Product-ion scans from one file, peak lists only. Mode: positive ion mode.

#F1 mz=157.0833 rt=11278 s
52.945 : 25%
56.964 : 37%
56.986 : 3%
58.063 : 11%
73.040 : 31%
94.942 : 41%
96.936 : 100%
124.956 : 41%
124.989 : 3%
125.006 : 2%
157.084 : 25%

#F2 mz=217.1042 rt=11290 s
46.066 : 25%
55.934 : 86%
65.026 : 7%
80.947 : 63%
84.936 : 48%
88.977 : 30%
153.092 : 85%
155.855 : 14%
156.866 : 58%
156.911 : 3%
167.859 : 100%
167.907 : 8%
184.857 : 37%

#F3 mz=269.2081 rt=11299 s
64.977 : 34%
69.069 : 100%
69.096 : 4%
71.084 : 32%
73.039 : 40%
95.081 : 7%
123.042 : 39%
181.156 : 11%
226.247 : 8%
254.060 : 11%
269.205 : 54%

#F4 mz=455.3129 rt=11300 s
104.991 : 9%
318.990 : 6%
319.787 : 4%
320.786 : 4%
350.852 : 2%
360.136 : 9%
409.403 : 2%
413.185 : 5%
452.331 : 2%
455.311 : 100%

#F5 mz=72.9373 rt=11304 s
42.034 : 48%
42.061 : 1%
42.265 : 15%
43.017 : 48%
43.043 : 1%
44.050 : 61%
45.033 : 98%
45.045 : 54%
45.052 : 62%
45.616 : 8%
55.933 : 75%
56.202 : 10%
57.031 : 5%
58.023 : 33%
58.055 : 2%
72.936 : 100%

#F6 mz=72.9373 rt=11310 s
41.037 : 3%
43.017 : 19%
44.013 : 23%
44.042 : 1%
44.945 : 4%
44.997 : 11%
45.034 : 51%
45.055 : 26%
45.416 : 3%
46.065 : 8%
49.401 : 2%
55.935 : 53%
58.066 : 1%
72.937 : 100%

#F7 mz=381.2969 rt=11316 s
74.093 : 27%
90.978 : 12%
116.033 : 31%
204.980 : 27%
219.133 : 4%
249.042 : 20%
261.155 : 9%
313.192 : 19%
318.198 : 8%
338.176 : 15%
353.228 : 7%
381.298 : 100%

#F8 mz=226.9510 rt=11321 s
73.040 : 13%
83.083 : 7%
90.976 : 100%
101.020 : 2%
121.099 : 5%
127.958 : 1%
136.950 : 3%
166.960 : 3%
167.019 : 11%
196.004 : 3%
197.026 : 13%

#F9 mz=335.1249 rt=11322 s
64.977 : 1%
109.096 : 1%
111.000 : 6%
151.200 : 2%
213.092 : 5%
219.169 : 9%
257.985 : 7%
258.988 : 1%
260.076 : 5%
288.111 : 4%
299.263 : 8%
303.228 : 11%
335.123 : 100%

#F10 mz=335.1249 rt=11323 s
113.059 : 26%
123.080 : 22%
149.017 : 16%
184.887 : 7%
198.927 : 1%
258.993 : 3%
279.017 : 24%
279.064 : 12%
303.228 : 31%
335.123 : 100%

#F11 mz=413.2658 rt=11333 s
64.975 : 7%
90.974 : 13%
158.963 : 3%
171.788 : 4%
189.014 : 12%
254.967 : 1%
277.801 : 13%
277.853 : 4%
279.808 : 3%
291.812 : 1%
298.195 : 1%
301.136 : 14%
303.117 : 4%
322.231 : 2%
339.804 : 12%
353.819 : 11%
381.174 : 3%
413.264 : 100%

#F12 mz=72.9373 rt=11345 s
41.039 : 16%
43.000 : 15%
43.017 : 11%
43.092 : 2%
44.050 : 100%
44.188 : 1%
45.033 : 45%
55.053 : 7%
55.180 : 5%
55.934 : 92%
55.965 : 1%
57.057 : 5%
70.063 : 4%
72.937 : 80%

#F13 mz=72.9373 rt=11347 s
42.034 : 1%
43.019 : 33%
44.050 : 6%
44.378 : 3%
44.996 : 7%
45.034 : 36%
45.059 : 1%
45.249 : 2%
55.935 : 100%
70.063 : 2%
72.937 : 49%

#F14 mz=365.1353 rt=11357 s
73.039 : 8%
126.050 : 2%
141.017 : 2%
185.038 : 12%
203.052 : 27%
231.796 : 2%
243.099 : 2%
251.898 : 2%
257.924 : 20%
257.962 : 3%
257.997 : 1%
262.206 : 1%
265.113 : 9%
275.797 : 5%
365.137 : 100%

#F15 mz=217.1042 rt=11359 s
51.940 : 80%
70.940 : 16%
72.081 : 77%
72.924 : 9%
80.947 : 69%
84.937 : 15%
111.893 : 61%
111.924 : 5%
133.099 : 8%
139.862 : 28%
139.893 : 3%
152.855 : 15%
156.864 : 62%
171.112 : 40%
173.074 : 16%
184.859 : 41%
184.954 : 29%
217.104 : 100%

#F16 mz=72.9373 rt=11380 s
41.039 : 24%
42.034 : 27%
43.019 : 15%
44.049 : 36%
44.255 : 1%
45.034 : 32%
46.064 : 7%
55.934 : 80%
56.048 : 4%
56.780 : 2%
70.063 : 7%
72.937 : 100%

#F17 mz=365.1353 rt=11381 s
156.098 : 8%
185.039 : 12%
227.982 : 5%
240.209 : 7%
243.098 : 4%
251.875 : 4%
307.273 : 4%
347.038 : 1%
365.134 : 100%

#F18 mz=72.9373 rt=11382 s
41.039 : 27%
43.019 : 8%
44.013 : 16%
44.050 : 100%
44.082 : 2%
45.034 : 52%
45.052 : 10%
45.232 : 2%
55.934 : 54%
56.049 : 17%
57.057 : 6%
58.065 : 16%
58.084 : 2%
72.937 : 35%

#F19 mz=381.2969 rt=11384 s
64.978 : 18%
159.028 : 40%
241.009 : 100%
241.082 : 4%
261.104 : 31%
328.210 : 55%

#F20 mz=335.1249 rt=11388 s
51.941 : 9%
64.978 : 7%
90.976 : 12%
165.870 : 27%
165.910 : 1%
335.127 : 100%

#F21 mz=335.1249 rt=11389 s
110.102 : 5%
125.069 : 2%
154.986 : 13%
199.975 : 12%
247.748 : 1%
249.220 : 25%
249.287 : 1%
266.808 : 14%
279.065 : 13%
303.034 : 8%
303.137 : 6%
335.124 : 100%

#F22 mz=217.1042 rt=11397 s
69.069 : 3%
80.948 : 4%
144.871 : 12%
147.117 : 9%
156.864 : 100%
157.125 : 11%
168.856 : 11%
182.941 : 28%
182.995 : 1%
187.820 : 10%
199.119 : 50%
199.182 : 2%
217.103 : 73%

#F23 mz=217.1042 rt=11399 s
84.937 : 16%
97.098 : 13%
111.867 : 15%
111.881 : 3%
119.052 : 28%
128.894 : 21%
140.869 : 37%
156.867 : 100%
167.859 : 34%
169.866 : 9%
171.851 : 33%
180.991 : 9%
184.862 : 17%
184.952 : 19%
217.101 : 73%

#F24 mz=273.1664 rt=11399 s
67.934 : 7%
88.075 : 9%
106.084 : 12%
120.884 : 12%
121.098 : 10%
129.053 : 13%
150.892 : 6%
164.165 : 1%
164.871 : 35%
164.921 : 1%
165.870 : 7%
169.865 : 4%
180.097 : 10%
180.901 : 15%
185.104 : 3%
189.138 : 4%
189.152 : 2%
273.164 : 100%

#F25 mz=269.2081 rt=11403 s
55.054 : 80%
69.033 : 44%
71.084 : 32%
83.082 : 60%
86.936 : 3%
101.105 : 17%
111.115 : 49%
111.138 : 4%
165.165 : 21%
206.778 : 3%
269.209 : 100%

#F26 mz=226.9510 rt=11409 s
73.040 : 5%
82.931 : 3%
84.079 : 9%
90.976 : 100%
91.095 : 1%
91.977 : 7%
166.061 : 1%
166.961 : 12%
167.018 : 21%
171.842 : 3%
197.019 : 3%

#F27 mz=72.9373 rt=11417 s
43.012 : 7%
44.050 : 17%
45.033 : 13%
45.052 : 9%
55.935 : 31%
56.051 : 5%
56.531 : 2%
56.772 : 1%
57.031 : 1%
57.058 : 20%
58.065 : 7%
72.937 : 100%

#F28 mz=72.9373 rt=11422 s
41.038 : 9%
42.035 : 40%
42.065 : 1%
44.050 : 54%
44.152 : 4%
44.998 : 9%
45.034 : 96%
45.053 : 17%
45.079 : 1%
55.934 : 62%
56.049 : 15%
57.057 : 15%
57.184 : 3%
72.937 : 100%

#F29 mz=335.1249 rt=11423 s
85.067 : 18%
160.063 : 15%
165.090 : 28%
165.162 : 1%
204.929 : 8%
259.992 : 2%
279.060 : 16%
279.171 : 10%
303.135 : 4%
304.128 : 8%
317.271 : 2%
335.124 : 100%

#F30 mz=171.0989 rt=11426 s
55.053 : 73%
55.068 : 10%
94.973 : 100%
95.003 : 6%
96.938 : 93%
97.938 : 99%
97.964 : 6%
155.068 : 63%

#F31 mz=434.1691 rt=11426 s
43.055 : 7%
57.069 : 3%
72.089 : 7%
82.944 : 3%
88.111 : 5%
147.062 : 2%
148.981 : 2%
163.059 : 23%
207.067 : 1%
220.929 : 1%
237.078 : 100%
238.080 : 14%
281.050 : 4%
333.080 : 3%
355.060 : 1%
385.113 : 2%
402.164 : 4%

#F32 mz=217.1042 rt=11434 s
55.934 : 35%
72.936 : 5%
80.947 : 60%
84.937 : 26%
90.963 : 6%
90.980 : 19%
91.049 : 14%
116.951 : 39%
138.998 : 68%
142.906 : 16%
147.115 : 23%
156.863 : 22%
172.991 : 27%
184.858 : 9%
197.906 : 13%
217.104 : 100%

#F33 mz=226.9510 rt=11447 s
71.049 : 8%
90.977 : 100%
91.129 : 1%
106.996 : 2%
133.101 : 12%
137.003 : 2%
149.105 : 12%
167.016 : 32%
196.971 : 4%
211.105 : 10%

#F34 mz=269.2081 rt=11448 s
55.051 : 10%
64.975 : 12%
73.040 : 52%
86.095 : 10%
91.058 : 7%
131.082 : 24%
145.103 : 8%
150.091 : 32%
167.858 : 11%
241.041 : 27%
269.204 : 100%

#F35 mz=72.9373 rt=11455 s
41.039 : 26%
43.018 : 32%
43.054 : 13%
44.013 : 13%
44.026 : 2%
44.049 : 17%
45.034 : 65%
45.054 : 25%
46.707 : 3%
55.935 : 72%
57.057 : 14%
72.938 : 100%

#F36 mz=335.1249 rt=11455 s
219.170 : 32%
227.979 : 25%
235.035 : 23%
258.996 : 13%
289.126 : 39%
291.122 : 27%
303.125 : 23%
303.191 : 12%
303.228 : 45%
335.127 : 100%

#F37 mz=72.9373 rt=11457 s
42.034 : 19%
43.017 : 28%
44.050 : 58%
45.034 : 37%
55.933 : 44%
57.056 : 6%
72.937 : 100%

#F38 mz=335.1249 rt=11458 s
90.973 : 11%
100.075 : 27%
140.981 : 22%
154.987 : 23%
242.250 : 15%
277.140 : 28%
303.222 : 3%
335.124 : 100%

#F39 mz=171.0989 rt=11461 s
46.064 : 44%
53.947 : 20%
54.084 : 3%
56.057 : 40%
56.086 : 4%
79.948 : 24%
93.054 : 4%
94.973 : 29%
96.935 : 100%
97.938 : 41%
98.959 : 13%
99.943 : 5%
109.963 : 13%
128.954 : 20%
156.093 : 36%
171.096 : 19%

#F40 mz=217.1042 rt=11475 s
67.933 : 27%
72.936 : 9%
80.945 : 19%
84.938 : 25%
109.103 : 4%
156.867 : 54%
159.074 : 11%
159.116 : 42%
168.856 : 49%
183.067 : 6%
184.863 : 6%
184.948 : 15%
185.198 : 4%
188.854 : 32%
217.105 : 100%

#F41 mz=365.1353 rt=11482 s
64.977 : 29%
65.009 : 1%
125.133 : 20%
150.029 : 10%
158.962 : 17%
159.008 : 1%
223.104 : 6%
243.093 : 4%
257.900 : 16%
262.206 : 1%
300.857 : 3%
365.135 : 100%

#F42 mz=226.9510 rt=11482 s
55.016 : 4%
73.040 : 11%
73.064 : 3%
90.977 : 100%
91.119 : 2%
120.068 : 14%
120.094 : 1%
137.008 : 10%
146.071 : 4%
167.017 : 16%
184.205 : 9%

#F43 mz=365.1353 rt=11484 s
90.977 : 32%
116.074 : 41%
116.120 : 3%
116.141 : 1%
143.052 : 28%
169.079 : 35%
188.917 : 19%
231.801 : 34%
243.086 : 6%
252.281 : 10%
297.192 : 3%
346.063 : 9%
365.136 : 100%

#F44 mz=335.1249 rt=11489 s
46.066 : 23%
57.068 : 4%
164.923 : 19%
242.248 : 17%
247.161 : 6%
289.193 : 22%
335.125 : 100%

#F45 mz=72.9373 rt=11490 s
41.026 : 13%
41.037 : 15%
42.033 : 8%
43.019 : 5%
44.049 : 15%
45.034 : 100%
45.065 : 1%
46.064 : 13%
46.080 : 1%
55.934 : 67%
57.056 : 20%
72.937 : 55%

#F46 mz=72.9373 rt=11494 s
41.038 : 2%
42.033 : 25%
44.013 : 3%
44.050 : 100%
44.380 : 4%
45.033 : 57%
45.192 : 5%
45.226 : 5%
55.934 : 97%
56.025 : 3%
56.048 : 4%
56.353 : 2%
56.519 : 2%
57.058 : 7%
72.936 : 85%

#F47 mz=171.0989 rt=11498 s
52.947 : 44%
53.948 : 100%
53.978 : 2%
79.951 : 29%
79.970 : 5%
94.974 : 57%
95.951 : 11%
95.975 : 3%
96.936 : 68%
96.970 : 2%
97.941 : 71%
116.047 : 12%
127.075 : 18%
138.955 : 50%
142.052 : 70%

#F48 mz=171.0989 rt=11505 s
57.070 : 41%
97.939 : 100%
97.971 : 4%
123.045 : 34%

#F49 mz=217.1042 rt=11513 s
42.983 : 17%
57.070 : 28%
84.938 : 29%
98.985 : 52%
108.966 : 47%
109.001 : 4%
140.870 : 69%
145.005 : 20%
156.868 : 32%
157.868 : 39%
162.071 : 5%
168.864 : 44%
171.978 : 15%
174.182 : 47%
217.107 : 100%

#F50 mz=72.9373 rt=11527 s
42.997 : 5%
43.018 : 22%
44.049 : 85%
44.242 : 2%
45.034 : 100%
55.934 : 68%
56.049 : 20%
56.072 : 1%
57.056 : 15%
57.935 : 7%
72.937 : 89%

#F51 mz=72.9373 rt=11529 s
41.037 : 3%
42.034 : 18%
42.057 : 1%
42.844 : 1%
43.000 : 9%
44.012 : 1%
44.050 : 100%
44.125 : 1%
45.033 : 35%
45.205 : 2%
55.933 : 26%
56.050 : 13%
70.064 : 8%
72.936 : 88%

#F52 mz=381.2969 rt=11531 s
62.982 : 34%
147.085 : 7%
177.926 : 8%
209.114 : 13%
270.034 : 6%
278.100 : 7%
291.801 : 20%
313.153 : 26%
320.969 : 20%
381.295 : 100%

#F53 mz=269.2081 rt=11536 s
42.035 : 100%
43.053 : 44%
61.038 : 31%
93.067 : 38%
121.102 : 75%
121.147 : 2%
136.875 : 40%
139.083 : 29%
140.950 : 36%
224.103 : 55%
226.246 : 58%
237.141 : 61%

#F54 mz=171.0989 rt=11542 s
96.936 : 53%
97.941 : 23%
98.920 : 13%
113.063 : 100%
113.102 : 4%
129.066 : 19%
140.912 : 15%
143.058 : 54%
144.081 : 40%
153.101 : 18%

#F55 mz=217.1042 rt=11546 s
80.948 : 100%
84.940 : 6%
95.084 : 29%
107.082 : 10%
126.921 : 2%
140.872 : 15%
140.914 : 15%
152.924 : 32%
156.867 : 6%
157.865 : 43%
157.896 : 6%
217.102 : 69%

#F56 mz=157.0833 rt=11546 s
50.955 : 36%
51.938 : 2%
52.947 : 100%
53.939 : 6%
56.048 : 28%
58.063 : 22%
69.943 : 29%
72.041 : 1%
83.927 : 5%
94.942 : 53%
96.936 : 64%
114.041 : 38%
114.088 : 1%

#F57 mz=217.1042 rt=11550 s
45.033 : 8%
80.947 : 14%
84.936 : 29%
84.959 : 35%
112.897 : 33%
112.939 : 9%
143.084 : 71%
143.129 : 3%
156.868 : 100%
158.999 : 16%
175.153 : 25%
184.863 : 4%
199.140 : 39%
217.107 : 83%

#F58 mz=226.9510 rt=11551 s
72.894 : 3%
90.976 : 100%
91.012 : 2%
107.082 : 1%
122.987 : 3%
151.008 : 16%
166.996 : 5%
167.019 : 33%
167.066 : 1%
182.158 : 4%
193.023 : 6%
209.163 : 2%

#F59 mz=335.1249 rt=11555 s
57.068 : 16%
69.069 : 21%
69.094 : 2%
186.007 : 4%
200.966 : 24%
201.867 : 16%
212.873 : 1%
272.900 : 10%
307.054 : 2%
335.129 : 100%

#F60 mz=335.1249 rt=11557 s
46.064 : 4%
64.978 : 11%
90.974 : 9%
188.036 : 7%
226.888 : 4%
258.992 : 12%
289.002 : 2%
303.118 : 1%
323.352 : 3%
335.126 : 100%

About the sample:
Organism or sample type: Homo sapiens
MS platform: 6545 Q-TOF LC/MS
Study: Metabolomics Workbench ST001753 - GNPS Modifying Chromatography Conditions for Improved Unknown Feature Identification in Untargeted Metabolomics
